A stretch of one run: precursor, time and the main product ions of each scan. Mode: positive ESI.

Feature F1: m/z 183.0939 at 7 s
Major: 159.967 | Moderate: 80.944 90.944 95.080 97.959 106.937 109.062 112.036 113.964 123.041 123.075 125.982 131.967 137.963 139.109 141.955 142.129 147.074 151.964 155.073 155.102 160.058 160.969 161.948 165.090 174.989 179.990 | Minor: 146.957

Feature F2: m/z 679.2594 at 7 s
Major: 337.102 365.134 366.144 | Moderate: 125.097 164.081 338.103 338.140 364.945 366.116 366.270 367.148 368.136 416.977 417.101 421.147 449.363 457.827 472.986 490.379 570.931 578.582 593.790 615.456 | Minor: 339.129 359.792 367.119 406.160 438.800 475.833 490.895 524.429 556.773 565.055

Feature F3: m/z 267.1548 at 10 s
Major: 105.027 154.009 193.044 207.097 211.117 215.024 235.978 238.909 248.133 248.209 249.096 265.160

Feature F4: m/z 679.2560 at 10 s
Major: 365.135 | Moderate: 289.225 337.106 338.104 366.143 427.001 465.840 467.973 503.848 532.936 540.353 576.845 661.866 | Minor: 337.080 418.810 421.947 486.849 538.950 571.580 574.758 596.774

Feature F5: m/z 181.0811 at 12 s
Major: 96.967 140.958 158.971 | Moderate: 105.032 112.962 114.981 117.947 135.951 141.953 154.984 155.108 159.967 160.973 166.048 176.983 177.977 | Minor: 106.030 113.959 123.038 133.014 149.059 152.950 155.008 162.978 163.987 165.091 171.016

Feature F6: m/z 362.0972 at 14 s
Major: 185.040 203.051 273.081 281.071 | Moderate: 85.023 97.024 127.034 145.047 163.058 183.049 191.038 192.053 200.043 201.059 221.063 233.049 261.030 263.060 264.076 272.065 279.039 362.098 | Minor: 143.015 155.027 170.035 173.024 182.032 197.023 204.051 209.047 245.045 274.081 275.062 282.073 293.069 309.045

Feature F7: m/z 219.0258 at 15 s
Major: 219.026 | Moderate: 84.082 85.020 130.048 142.046 156.061 160.105 177.998 201.129 209.038 | Minor: 105.029 116.068 137.956 145.032 145.052 147.009 155.015 164.999 167.016 169.014 172.072 173.969 182.085 184.986 186.068 191.978 200.045 200.091 202.116 203.074 203.972 205.965 209.067 215.021

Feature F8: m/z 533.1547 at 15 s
Major: 272.065 273.081 281.070 354.108 362.096 443.126 | Moderate: 127.036 145.047 191.037 200.043 209.052 245.050 263.061 264.076 274.080 279.040 353.089 355.107 363.103 365.098 425.114 441.094 | Minor: 85.021 97.022 163.059 182.029 183.045 192.049 219.018 249.038 265.078 282.074 293.078 305.069 351.069 353.042

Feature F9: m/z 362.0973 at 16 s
Major: 145.046 185.039 203.051 272.063 273.081 281.070 | Moderate: 85.020 127.035 146.042 155.026 163.058 174.025 182.081 183.048 191.036 192.056 200.043 209.048 233.051 261.036 263.060 264.072 274.068 282.077 362.099 | Minor: 97.025 219.019 221.045 245.055 285.101 291.039 293.076 294.015 304.055 345.095 360.157

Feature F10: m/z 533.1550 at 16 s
Major: 272.064 273.082 281.070 353.092 354.106 362.097 | Moderate: 127.035 145.047 191.040 200.042 245.050 263.063 264.078 265.080 321.053 352.074 355.112 363.099 365.088 425.114 427.118 443.121 | Minor: 85.023 201.057 209.051 219.020 251.058 282.070 351.066 355.061 381.103 399.083 439.053 441.095 444.130 455.118

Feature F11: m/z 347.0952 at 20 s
Major: 231.084 347.095 | Moderate: 123.069 128.031 136.057 139.048 165.006 168.071 181.044 193.037 200.040 201.029 214.080 217.064 219.972 226.103 227.047 233.032 241.050 253.087 256.060 261.010 263.001 273.070 281.067 287.966 319.063 327.125 329.129 | Minor: 107.031 129.013 131.016 149.062 215.061 279.113 344.108

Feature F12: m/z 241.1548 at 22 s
Major: 241.154 | Moderate: 126.053 164.074 196.094 223.052 | Minor: 79.049 85.019 109.063 111.036 122.056 135.045 144.107 155.067 155.111 159.965 166.122 170.040 172.972 175.977 176.068 177.003 178.083 178.997 183.130 189.124 194.108 195.101 197.016 197.107 199.072 207.019 207.147 213.030 214.079 222.070 225.080

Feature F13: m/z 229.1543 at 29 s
Major: 229.154 | Moderate: 149.057 | Minor: 105.029 123.036 131.032 142.047 142.083 142.959 145.041 158.964 161.015 165.089 166.043 166.060 171.089 173.046 177.055 181.945 184.056 186.947 189.037 205.001 207.082 211.060 214.981

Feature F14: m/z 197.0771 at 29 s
Major: 132.980 133.026 137.035 137.057 138.060 147.041 151.041 173.009 178.045 179.000 179.024 179.063 181.044 185.021 197.078 | Moderate: 105.026 109.053 140.949 160.983 163.135 167.053 190.957 191.018

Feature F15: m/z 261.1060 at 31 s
Major: 261.109 | Moderate: 87.074 116.972 144.099 145.020 146.074 152.987 165.007 165.125 173.009 191.027 201.004 202.065 206.020 207.012 214.143 219.018 220.116 230.079 242.102 | Minor: 144.063 149.002 224.132 225.001

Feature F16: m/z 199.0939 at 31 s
Major: 126.051 140.023 158.037 164.067 172.992 176.966 176.985 177.975 182.043 187.063 188.029 190.024 191.026

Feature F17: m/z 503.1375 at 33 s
Major: 503.133 | Moderate: 177.019 183.070 227.034 234.991 241.151 257.123 267.156 273.977 276.052 277.021 287.011 291.073 297.065 299.040 313.031 325.069 325.812 340.076 341.084 345.002 347.967 358.033 363.927 365.133 368.958 384.962 385.061 396.024 400.118 404.993 406.128 443.111 451.022 488.955 501.019

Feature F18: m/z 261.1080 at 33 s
Major: 261.110 | Moderate: 136.928 143.063 169.040 173.013 183.028 191.025 193.982 202.997 203.941 212.067 225.018 227.088 230.081 259.032 | Minor: 147.050 158.957 160.074 186.039

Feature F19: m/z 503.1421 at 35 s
Major: 503.140 | Moderate: 155.001 169.050 176.972 177.013 178.019 189.006 189.069 219.053 241.067 242.097 247.011 256.011 261.114 269.033 271.014 286.061 286.995 293.940 296.028 299.084 311.024 316.764 317.218 328.088 336.315 342.116 361.040 375.015 379.045 387.036 450.110 450.145 454.070 470.172 500.086

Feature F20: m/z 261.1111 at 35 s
Major: 261.110 | Moderate: 98.980 110.974 128.036 132.090 145.045 163.019 165.046 191.020 202.046 203.026 216.936 219.014 219.998 230.067 230.092 233.916 251.045 | Minor: 184.030 200.128 202.077 232.996 233.066 236.948 246.054

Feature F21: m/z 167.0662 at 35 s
Major: 120.078 121.081 167.067 | Moderate: 79.049 84.955 131.046 142.967 149.045 150.044 | Minor: 149.095

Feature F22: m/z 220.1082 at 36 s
Major: 95.056 176.117 | Moderate: 82.059 105.032 117.051 132.076 142.007 159.101 168.033 169.079 172.943 173.013 175.010 177.038 177.122 184.003 185.102 192.026 195.945 195.995 196.917 202.055 205.061 209.058 213.968 220.107

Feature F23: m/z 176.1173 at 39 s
Major: 139.072 176.116 | Moderate: 82.059 84.955 97.060 99.043 100.990 101.055 116.072 127.066 129.047 132.094 141.087 149.006 151.925 152.024 155.070 157.079 158.000 159.064 159.101 165.027 167.063 170.080 173.025

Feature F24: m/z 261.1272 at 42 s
Major: 109.059 164.916 174.104 176.936 190.044 191.002 193.011 199.998 216.045 221.000 231.989 232.935 243.015

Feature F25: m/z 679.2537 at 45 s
Major: 337.107 365.136 366.140 | Moderate: 211.058 212.111 316.983 367.150 474.133 558.431 | Minor: 129.049 205.127 262.880 284.030 292.894 309.118 338.115 339.070 342.952 355.994 359.900 361.056 363.969 375.077 424.040 427.063 451.929 471.971 479.047 480.032 485.003 515.825 579.120 581.044 677.079

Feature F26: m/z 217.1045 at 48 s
Major: 217.103 | Moderate: 105.029 126.094 156.094 163.117 183.101 193.007 194.102 197.016 | Minor: 100.036 129.086 136.038 141.082 144.105 156.065 190.925

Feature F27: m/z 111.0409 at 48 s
Major: 111.040 | Moderate: 87.002 90.506 95.994

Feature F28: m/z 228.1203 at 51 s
Major: 228.121 | Moderate: 99.080 105.030 127.075 138.950 149.055 149.132 150.058 151.068 170.064 181.048 181.945 185.787 186.957 200.966 201.017 204.960 205.985 206.070 213.066 213.988 | Minor: 184.946 185.165 189.031 191.934

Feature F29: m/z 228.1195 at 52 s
Major: 228.120 | Moderate: 86.054 105.032 113.046 126.053 132.047 146.953 149.057 153.050 181.086 182.064 184.099 186.952 191.038 191.147 193.125 204.045 204.966 209.156 209.189 211.103 216.062 222.035 226.057 | Minor: 128.944 134.095 149.092 149.124 150.057 152.123 153.089 157.986 181.950 207.068 210.153 217.074

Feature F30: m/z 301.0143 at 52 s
Major: 186.087 221.058 | Moderate: 98.981 113.055 157.085 197.021 203.011 207.110 215.023 222.062 223.059 262.082 299.155 301.013 | Minor: 151.036 185.072 202.107 204.021 210.076 219.020 222.113 275.987 282.098 291.109

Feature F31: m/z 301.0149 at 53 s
Major: 186.087 221.057 | Moderate: 157.081 158.083 185.042 185.079 222.057 223.058 253.008 301.012 | Minor: 105.028 119.942 149.002 150.007 156.058 163.030 171.063 190.951 195.064 197.088 202.119 203.104 205.042 206.029 215.013 215.054 219.043 224.993 229.030 240.097 246.057 263.951 265.042 267.086 284.058 285.108

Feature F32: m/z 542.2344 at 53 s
Major: 337.104 338.111 | Moderate: 225.115 228.132 365.141 | Minor: 127.080 129.049 195.093 213.046 221.058 225.071 227.093 229.099 233.074 252.124 261.116 284.003 289.027 307.103 313.947 327.058 328.087 336.973 339.061 366.127 367.909 374.017 383.088 399.072 402.947 413.963 417.077 457.004 463.065 508.104 533.925

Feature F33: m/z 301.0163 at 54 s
Major: 186.087 221.059 223.055 | Moderate: 157.082 184.071 185.085 222.060 301.013 | Minor: 107.056 111.111 137.128 142.946 153.153 163.038 173.117 181.078 186.014 186.779 187.077 197.950 198.922 202.087 204.034 206.070 208.957 209.117 219.043 232.017 251.079 259.096 265.249 267.081 283.020 283.261 299.138

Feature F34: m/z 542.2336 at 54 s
Major: 337.103 | Moderate: 228.121 229.112 233.081 323.007 334.103 338.106 348.982 350.976 356.950 365.150 371.177 373.944 387.040 413.279 455.250 459.057 470.063 | Minor: 216.998 221.053 225.111 260.032 274.011 289.074 292.166 336.057 339.117 343.013 386.163 399.087 400.044 471.134 504.897

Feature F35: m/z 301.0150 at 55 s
Major: 221.057 | Moderate: 157.080 185.077 186.089 222.056 223.056 224.061 301.013 | Minor: 153.046 158.073 160.053 163.067 203.030 215.046 247.044 256.061 258.241 281.160

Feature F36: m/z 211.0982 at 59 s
Major: 105.030 149.057 | Moderate: 83.044 106.032 122.058 123.045 144.022 150.067 155.139 164.996 165.126 168.969 171.083 186.941 193.023 193.145 204.074 209.087 | Minor: 147.045

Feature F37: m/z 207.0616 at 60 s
Major: 76.072 100.983 102.045 105.026 126.059 149.059 164.120 167.068 170.116 177.055 182.917 189.128 | Moderate: 129.048 139.031 178.993 181.070 183.001 188.124 198.008 205.005

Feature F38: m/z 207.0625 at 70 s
Major: 207.062 | Moderate: 76.070 149.096 159.081 160.987 166.040 174.017 188.066

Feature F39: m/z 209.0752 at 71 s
Major: 149.056 209.077 | Moderate: 138.061 157.054 162.085 172.032 175.083 191.973 195.073 200.054 205.038

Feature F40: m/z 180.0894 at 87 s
Major: 171.083 180.089 | Moderate: 97.095 125.093 127.048 130.056 157.049 161.025 170.072 173.045 | Minor: 116.039 126.982 135.076 139.071 139.960 143.104 145.016 151.104 161.050 162.078 164.066 170.839 170.923 176.034

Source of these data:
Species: Homo sapiens
Mass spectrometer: maXis
Study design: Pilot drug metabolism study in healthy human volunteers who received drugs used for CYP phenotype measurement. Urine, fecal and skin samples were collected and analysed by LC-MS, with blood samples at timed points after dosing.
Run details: material: skin; clinical group: healthy
Study: DrugMetabolism
